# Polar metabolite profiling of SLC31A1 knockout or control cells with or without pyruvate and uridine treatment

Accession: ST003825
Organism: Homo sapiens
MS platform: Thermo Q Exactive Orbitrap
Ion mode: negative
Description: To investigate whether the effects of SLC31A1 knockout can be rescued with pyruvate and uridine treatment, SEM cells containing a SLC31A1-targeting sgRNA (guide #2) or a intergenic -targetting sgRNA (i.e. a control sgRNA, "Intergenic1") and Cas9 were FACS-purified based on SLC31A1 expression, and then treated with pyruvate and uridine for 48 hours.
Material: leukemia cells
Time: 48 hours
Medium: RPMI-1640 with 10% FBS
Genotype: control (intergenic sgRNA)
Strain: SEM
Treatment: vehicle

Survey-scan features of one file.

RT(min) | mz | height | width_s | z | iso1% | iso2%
9.61 | 307.065 | 9.0e5 | 11 | 1 | 8 | 3
9.61 | 475.067 | 4.8e5 | 18 | 1 | 31 | -
9.61 | 174.964 | 2.5e5 | 7 | - | - | -
9.61 | 432.081 | 1.9e5 | 14 | - | - | -
9.61 | 156.001 | 1.6e5 | 28 | - | - | -
9.61 | 179.046 | 1.6e5 | 12 | - | - | -
9.61 | 251.525 | 1.3e5 | 6 | - | - | -
9.61 | 138.986 | 1.2e5 | 7 | - | - | -
9.61 | 229.959 | 1.2e5 | 7 | - | - | -
9.61 | 258.985 | 1.2e5 | 10 | - | - | -
9.61 | 457.056 | 9.5e4 | 18 | - | - | -
9.61 | 150.002 | 8.6e4 | 6 | - | - | -
9.61 | 185.112 | 8.5e4 | 10 | - | - | -
9.63 | 566.115 | 2.6e5 | 18 | - | - | -
9.63 | 508.055 | 1.7e5 | 11 | 1 | 18 | -
9.63 | 319.031 | 1.0e6 | 15 | 1 | 12 | -
9.63 | 507.061 | 3.9e5 | 9 | - | - | -
9.63 | 154.003 | 2.3e5 | 13 | - | - | -
9.63 | 433.080 | 2.2e5 | 18 | - | - | -
9.63 | 331.049 | 2.1e5 | 13 | - | - | -
9.63 | 153.991 | 2.0e5 | 15 | - | - | -
9.63 | 289.056 | 1.5e5 | 43 | - | - | -
9.63 | 154.994 | 1.3e5 | 18 | - | - | -
9.63 | 405.085 | 1.2e5 | 11 | - | - | -
9.63 | 568.130 | 1.2e5 | 21 | 1 | 21 | -
9.63 | 749.184 | 1.1e5 | 9 | - | - | -
9.63 | 146.025 | 9.7e4 | 6 | - | - | -
9.63 | 390.105 | 8.2e4 | 16 | - | - | -
9.63 | 439.111 | 7.5e4 | 31 | - | - | -
9.65 | 431.077 | 5.5e5 | 21 | - | - | -
9.66 | 193.036 | 1.0e6 | 18 | - | - | -
9.66 | 249.062 | 4.6e5 | 23 | 1 | 18 | -
9.66 | 197.996 | 1.8e5 | 15 | - | - | -
9.66 | 247.094 | 1.7e5 | 13 | - | - | -
9.66 | 487.094 | 1.7e5 | 15 | - | - | -
9.66 | 525.037 | 1.5e5 | 10 | - | - | -
9.66 | 149.046 | 1.3e5 | 13 | - | - | -
9.66 | 469.084 | 1.3e5 | 12 | - | - | -
9.66 | 144.030 | 1.0e5 | 22 | - | - | -
9.66 | 164.036 | 8.9e4 | 9 | - | - | -
9.66 | 153.946 | 8.6e4 | 7 | - | - | -
9.66 | 427.109 | 8.1e4 | 13 | - | - | -
9.66 | 124.040 | 7.8e4 | 12 | - | - | -
9.68 | 267.072 | 5.6e5 | 21 | - | - | -
9.68 | 276.044 | 1.8e5 | 24 | - | - | -
9.68 | 291.084 | 6.1e5 | 13 | 1 | 12 | -
9.68 | 353.073 | 2.2e5 | 10 | 1 | 37 | -
9.68 | 191.010 | 2.2e5 | 6 | - | - | -
9.68 | 207.051 | 1.5e5 | 36 | - | - | -
9.68 | 675.074 | 1.3e5 | 8 | 1 | 35 | -
9.68 | 199.171 | 1.1e5 | 10 | - | - | -
9.68 | 467.084 | 1.0e5 | 3 | - | - | -
9.68 | 154.048 | 8.7e4 | 22 | - | - | -
9.68 | 198.061 | 8.3e4 | 22 | - | - | -
9.68 | 290.100 | 8.0e4 | 33 | - | - | -
9.68 | 546.100 | 7.7e4 | 10 | - | - | -
9.71 | 219.051 | 7.1e5 | 13 | - | - | -
9.71 | 229.012 | 1.7e5 | 11 | - | - | -
9.71 | 337.078 | 1.7e5 | 15 | - | - | -
9.71 | 208.986 | 1.3e5 | 10 | - | - | -
9.71 | 129.024 | 1.2e5 | 6 | - | - | -
9.71 | 268.076 | 9.9e4 | 13 | - | - | -
9.71 | 227.202 | 8.9e4 | 9 | - | - | -
9.71 | 116.983 | 8.5e4 | 9 | - | - | -
9.73 | 274.057 | 3.5e5 | 17 | - | - | -
9.73 | 395.084 | 2.6e5 | 15 | 1 | 24 | -
9.73 | 221.030 | 2.6e5 | 13 | - | - | -
9.73 | 495.080 | 2.2e5 | 22 | - | - | -
9.73 | 197.979 | 1.6e5 | 6 | - | - | -
9.73 | 350.036 | 1.3e5 | 13 | - | - | -
9.73 | 567.119 | 1.1e5 | 21 | - | - | -
9.73 | 134.025 | 1.0e5 | 15 | - | - | -
9.73 | 80.975 | 9.8e4 | 9 | - | - | -
9.73 | 190.949 | 9.6e4 | 6 | - | - | -
9.73 | 152.035 | 8.9e4 | 12 | - | - | -
9.73 | 421.043 | 8.4e4 | 4 | - | - | -
9.73 | 377.054 | 7.8e4 | 10 | - | - | -
9.73 | 439.053 | 7.5e4 | 12 | - | - | -
9.75 | 363.034 | 9.4e5 | 12 | 1 | 13 | -
9.75 | 381.046 | 5.7e5 | 16 | 1 | 12 | -
9.75 | 248.078 | 1.7e5 | 15 | - | - | -
9.75 | 147.024 | 1.9e5 | 7 | - | - | -
9.75 | 171.103 | 9.5e4 | 10 | - | - | -
9.75 | 312.086 | 7.3e4 | 24 | - | - | -
9.75 | 429.089 | 7.1e4 | 10 | - | - | -
9.78 | 275.041 | 1.3e6 | 27 | - | - | -
9.78 | 210.034 | 9.2e5 | 19 | 1 | 25 | -
9.78 | 359.063 | 3.6e5 | 20 | - | - | -
9.78 | 584.125 | 3.2e5 | 16 | 1 | 22 | -
9.78 | 152.981 | 2.9e5 | 22 | - | - | -
9.78 | 189.052 | 2.9e5 | 43 | - | - | -
9.78 | 191.011 | 2.7e5 | 9 | - | - | -
9.78 | 126.020 | 1.7e5 | 166 | - | - | -
9.78 | 154.003 | 1.6e5 | 13 | - | - | -
9.78 | 930.089 | 1.3e5 | 10 | - | - | -
9.78 | 602.136 | 1.3e5 | 16 | - | - | -
9.78 | 129.058 | 1.1e5 | 9 | - | - | -
9.78 | 294.994 | 8.5e4 | 9 | - | - | -
9.78 | 513.091 | 7.8e4 | 19 | - | - | -
9.78 | 269.030 | 7.8e4 | 16 | - | - | -
